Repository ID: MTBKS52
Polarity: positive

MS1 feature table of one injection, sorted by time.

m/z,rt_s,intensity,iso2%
111.520,558,2.2e1,-
154.992,558,1.8e1,-
139.989,563,2.7e1,-
432.245,563,2.4e1,-
115.965,564,2.2e1,-
169.981,564,1.8e1,-
186.959,565,4.2e1,-
241.890,567,1.9e1,-
128.953,569,5.6e1,-
154.988,569,1.8e1,-
111.984,570,2.5e1,-
141.960,571,4.7e1,-
130.967,572,4.7e1,-
184.988,573,1.7e1,-
111.520,578,1.9e1,-
111.519,580,1.9e1,-
141.962,580,4.1e1,-
154.991,583,1.8e1,-
113.965,587,5.0e1,-
184.990,588,1.7e1,-
1179.386,589,1.9e1,-
100.508,589,2.4e1,-
111.521,591,2.1e1,-
1191.629,591,1.8e1,-
141.959,592,2.7e1,-
183.081,595,5.8e1,-
184.993,595,1.7e1,-
141.965,599,4.6e1,-
387.188,601,1.8e1,-
141.961,602,4.8e1,-
446.251,604,4.8e1,-
111.522,604,1.7e1,-
186.959,605,4.4e1,-
461.270,605,2.8e1,-
415.211,607,8.1e1,-
135.116,609,2.6e1,-
319.300,609,2.3e1,-
128.952,609,3.7e1,-
318.302,610,7.3e1,-
346.298,610,5.5e1,-
111.517,610,1.9e1,-
139.990,611,3.2e1,-
143.961,611,2.1e1,-
361.320,611,2.0e1,-
100.508,611,2.5e1,-
338.236,613,5.0e1,-
297.243,614,2.2e1,-
361.315,614,2.0e1,-
135.119,615,4.1e1,-
346.294,616,7.4e1,-
1032.531,616,3.6e1,-
382.263,616,3.0e1,-
366.644,617,3.3e1,-
703.850,617,1.9e1,-
571.244,617,5.5e1,-
1044.511,617,5.0e1,-
285.115,617,2.2e1,-
367.647,618,7.2e1,-
678.377,618,4.8e1,-
615.296,618,3.8e1,-
1406.662,618,3.7e1,-
516.316,618,3.6e1,-
703.337,618,2.4e1,-
358.159,618,2.4e1,-
365.641,618,1.9e1,-
732.287,619,7.0e1,-
696.388,619,5.0e1,-
368.648,619,3.1e1,-
341.266,619,2.2e1,-
269.171,619,1.8e1,-
368.142,619,7.7e1,-
338.241,619,2.6e1,-
1406.632,620,3.8e1,-
1043.003,620,3.5e1,-
568.230,620,3.1e1,-
716.334,620,1.9e1,-
661.371,620,3.9e1,-
341.273,620,2.7e1,-
406.181,620,2.5e1,-
730.779,620,2.2e1,-
151.095,621,2.1e1,-
336.260,621,5.5e1,-
1045.004,621,3.2e1,-
358.154,621,2.5e1,-
696.839,621,2.3e1,-
1043.507,622,6.5e1,-
571.236,622,5.7e1,-
569.234,622,5.1e1,-
1042.522,622,3.9e1,-
376.305,622,3.4e1,-
1407.646,622,2.9e1,-
1371.763,622,2.7e1,-
279.237,622,2.3e1,-
358.163,622,2.1e1,-
1335.741,622,1.9e1,-
1382.202,622,1.7e1,-
1376.724,622,7.8e1,-
702.349,622,6.4e1,-
733.288,622,5.3e1,-
673.300,622,4.6e1,-
1407.670,622,3.9e1,-
575.264,622,3.5e1,-
448.364,622,3.4e1,-
633.287,622,3.2e1,-
128.955,622,2.7e1,-
729.292,622,2.1e1,-
732.777,622,1.9e1,-
1152.643,623,3.6e1,-
406.175,623,2.3e1,-
425.285,624,4.7e1,-
479.295,624,1.9e1,-
186.959,624,3.4e1,-
341.266,624,2.1e1,-
382.260,625,4.5e1,-
115.964,625,2.0e1,-
139.991,626,2.8e1,-
425.289,626,4.4e1,-
130.966,627,3.1e1,-
128.951,627,3.1e1,-
448.368,627,2.5e1,-
434.349,628,2.3e1,-
111.520,629,1.9e1,-
492.271,631,8.1e1,-
240.094,631,2.1e1,-
452.243,632,5.4e1,-
412.208,632,4.2e1,-
337.238,632,2.4e1,-
286.624,632,1.8e1,-
540.305,632,6.8e1,-
569.238,634,3.2e1,-
715.330,634,2.2e1,-
659.362,634,7.5e1,-
696.385,634,5.2e1,-
673.299,634,4.8e1,-
516.323,634,2.8e1,-
498.318,634,2.7e1,-
571.239,634,2.6e1,-
1043.519,634,2.4e1,-
415.211,634,2.0e1,-
696.406,635,4.1e1,-
366.147,635,2.9e1,-
706.825,635,2.8e1,-
128.956,636,2.8e1,-
293.213,636,1.9e1,-
732.293,637,5.0e1,-
515.321,637,7.0e1,-
677.367,637,4.9e1,-
569.249,637,2.2e1,-
704.327,638,7.4e1,-
468.302,638,4.8e1,-
733.289,638,4.2e1,-
707.324,638,3.4e1,-
722.435,638,3.1e1,-
568.238,638,1.8e1,-
368.144,638,5.2e1,-
1375.726,638,4.5e1,-
593.249,638,3.4e1,-
1152.656,638,3.1e1,-
660.366,638,2.7e1,-
286.123,638,2.0e1,-
595.281,639,7.2e1,-
358.156,639,2.9e1,-
595.290,639,7.9e1,-
577.276,639,5.4e1,-
229.145,639,1.9e1,-
184.982,640,1.9e1,-
596.285,640,2.8e1,-
139.990,640,2.5e1,-
304.294,641,2.8e1,-
478.282,641,2.4e1,-
130.969,642,3.1e1,-
498.264,643,1.8e1,-
540.301,644,3.5e1,-
186.956,645,2.3e1,-
1046.543,645,2.1e1,-
154.992,645,2.1e1,-
492.272,647,4.9e1,-
130.966,647,3.0e1,-
452.242,647,2.6e1,-
128.953,647,3.5e1,-
186.962,648,3.9e1,-
139.986,648,2.9e1,-
111.985,648,1.9e1,-
158.962,649,7.7e1,-
112.517,650,1.7e1,-
100.508,651,3.0e1,-
1016.531,651,2.0e1,-
184.988,651,1.7e1,-
111.519,652,2.3e1,-
115.966,654,2.7e1,-
241.885,655,2.1e1,-
1046.541,655,2.0e1,-
139.989,656,3.8e1,-
577.273,658,4.3e1,-
1016.546,658,3.1e1,-
348.139,659,3.0e1,-
553.417,659,2.1e1,-
279.223,659,2.6e1,-
317.205,659,2.2e1,-
259.207,660,2.0e1,-
111.985,660,1.7e1,-
333.136,660,3.4e1,-
775.425,660,1.9e1,-
351.147,661,3.7e1,-
331.136,662,2.8e1,-
578.278,662,2.2e1,-
317.210,662,2.4e1,-
355.285,663,3.6e1,-
776.424,663,2.0e1,-
158.964,664,5.2e1,-
139.990,664,3.4e1,-
110.018,664,3.0e1,-
432.878,664,1.8e1,-
128.949,665,2.3e1,-
732.310,665,1.9e1,-
702.383,665,3.2e1,-
499.328,665,3.1e1,-
368.151,666,2.5e1,-
263.241,666,2.8e1,-
702.375,667,3.9e1,-
507.257,667,2.2e1,-
528.242,668,6.7e1,-
696.415,668,2.8e1,-
184.989,668,2.1e1,-
115.965,668,2.0e1,-
469.236,668,7.9e1,-
560.174,668,2.9e1,-
775.435,669,3.7e1,-
563.175,669,2.9e1,-
543.195,669,1.9e1,-
561.170,669,5.4e1,-
302.979,669,2.2e1,-
307.191,670,2.5e1,-
991.491,670,2.0e1,-
558.170,671,7.0e1,-
559.173,671,5.7e1,-
1031.493,671,3.4e1,-
560.167,671,2.7e1,-
1063.425,671,2.4e1,-
533.205,671,1.8e1,-
259.208,671,3.3e1,-
281.087,671,2.4e1,-
532.210,671,2.0e1,-
182.974,672,1.7e1,-
494.329,672,2.4e1,-
186.960,673,2.7e1,-
469.123,673,2.1e1,-
1024.597,673,3.4e1,-
526.270,674,1.9e1,-
534.211,674,3.6e1,-
523.353,675,7.3e1,-
997.624,675,7.1e1,-
500.277,675,6.6e1,-
240.100,675,3.6e1,-
288.628,675,3.4e1,-
143.960,675,2.6e1,-
500.267,675,7.0e1,-
955.575,675,4.3e1,-
1352.718,675,1.7e1,-
548.293,676,3.5e1,-
453.244,676,2.8e1,-
184.076,676,2.1e1,-
502.322,676,3.1e1,-
525.770,676,2.4e1,-
637.203,677,6.4e1,-
636.205,677,5.0e1,-
1120.578,677,3.4e1,-
623.256,677,2.5e1,-
620.250,677,2.2e1,-
143.956,677,2.0e1,-
412.208,678,6.8e1,-
1039.666,678,6.2e1,26
335.166,678,2.1e1,-
549.279,678,1.9e1,-
130.970,678,1.9e1,-
546.786,678,3.5e1,-
1154.506,678,1.8e1,-
1057.643,679,7.0e1,-
602.265,679,5.4e1,-
562.282,679,5.2e1,-
545.783,679,3.0e1,-
1152.523,679,3.0e1,-
1121.570,679,2.1e1,-
617.245,679,2.0e1,-
502.329,679,2.9e1,-
604.229,679,1.8e1,-
524.292,680,4.3e1,-
243.211,680,3.4e1,-
545.274,680,3.0e1,-
1147.507,680,2.6e1,-
639.202,680,2.0e1,-
115.967,680,2.0e1,-
596.307,680,5.4e1,-
355.275,680,4.7e1,-
582.272,680,2.8e1,-
578.236,680,2.3e1,-
511.258,681,5.7e1,-
1151.519,681,2.7e1,-
1150.514,681,1.8e1,-
569.240,681,4.3e1,-
111.522,681,1.8e1,-
524.284,682,3.7e1,-
115.962,682,2.2e1,-
440.267,682,2.0e1,-
431.192,682,2.7e1,-
275.198,682,1.7e1,-
355.281,683,4.3e1,-
515.327,683,2.8e1,-
732.303,683,2.3e1,-
279.232,683,2.1e1,-
553.275,683,2.1e1,-
701.373,683,6.2e1,-
571.241,683,3.0e1,-
551.283,683,1.8e1,-
524.292,684,4.6e1,-
569.233,684,4.4e1,-
543.274,684,3.9e1,-
1036.596,684,3.3e1,-
338.280,684,2.6e1,-
406.184,684,1.7e1,-
338.273,685,2.0e1,-
480.291,685,6.5e1,-
141.963,685,3.2e1,-
696.419,685,2.0e1,-
482.320,686,6.2e1,-
992.611,686,2.7e1,-
143.961,687,2.2e1,-
500.275,687,4.9e1,-
259.203,687,3.7e1,-
275.200,687,2.3e1,-
186.970,688,2.7e1,-
461.280,688,2.2e1,-
410.196,688,1.8e1,-
130.965,689,2.3e1,-
530.254,689,4.3e1,-
563.177,689,3.0e1,-
501.275,689,2.3e1,-
602.205,689,1.7e1,-
469.124,690,2.9e1,-
955.561,690,2.3e1,-
392.182,690,1.8e1,-
141.958,690,2.8e1,-
559.171,690,2.5e1,-
982.540,691,5.7e1,-
508.274,691,4.3e1,-
471.151,691,4.1e1,-
1012.513,691,2.1e1,-
984.551,691,7.7e1,-
460.282,691,5.7e1,-
259.208,691,3.3e1,-
1024.599,691,2.4e1,-
541.753,691,1.7e1,-
412.211,692,4.7e1,-
558.171,692,2.8e1,-
461.280,692,2.1e1,-
143.965,692,2.0e1,-
300.972,692,1.7e1,-
505.255,692,5.3e1,-
1011.510,692,4.3e1,-
413.211,692,2.5e1,-
494.320,692,2.1e1,-
561.186,693,5.1e1,-
1026.598,693,3.3e1,-
288.631,693,2.6e1,-
992.602,693,2.4e1,-
1048.574,693,2.4e1,-
546.791,693,1.7e1,-
453.249,694,2.5e1,-
287.628,694,2.2e1,-
452.240,694,6.7e1,-
471.240,694,5.0e1,-
540.264,694,3.0e1,-
286.119,694,2.0e1,-
548.286,694,2.0e1,-
1021.579,694,1.7e1,-
1079.496,694,1.7e1,-
568.227,695,6.4e1,-
1075.495,695,2.5e1,96
1082.526,695,2.3e1,-
546.782,695,2.0e1,-
512.257,695,1.7e1,-
262.220,695,3.1e1,-
637.195,695,1.9e1,-
406.172,695,1.7e1,-
533.351,696,5.3e1,-
569.236,696,5.2e1,-
571.244,696,4.4e1,-
141.962,696,4.2e1,-
545.267,696,3.4e1,-
633.191,696,2.4e1,-
553.278,696,2.9e1,-
311.029,697,2.6e1,-
561.274,697,2.4e1,-
128.950,697,2.3e1,-
269.174,697,1.8e1,-
423.272,698,3.3e1,-
405.261,698,2.9e1,-
407.187,698,2.0e1,-
632.193,698,1.8e1,-
387.260,698,1.8e1,-
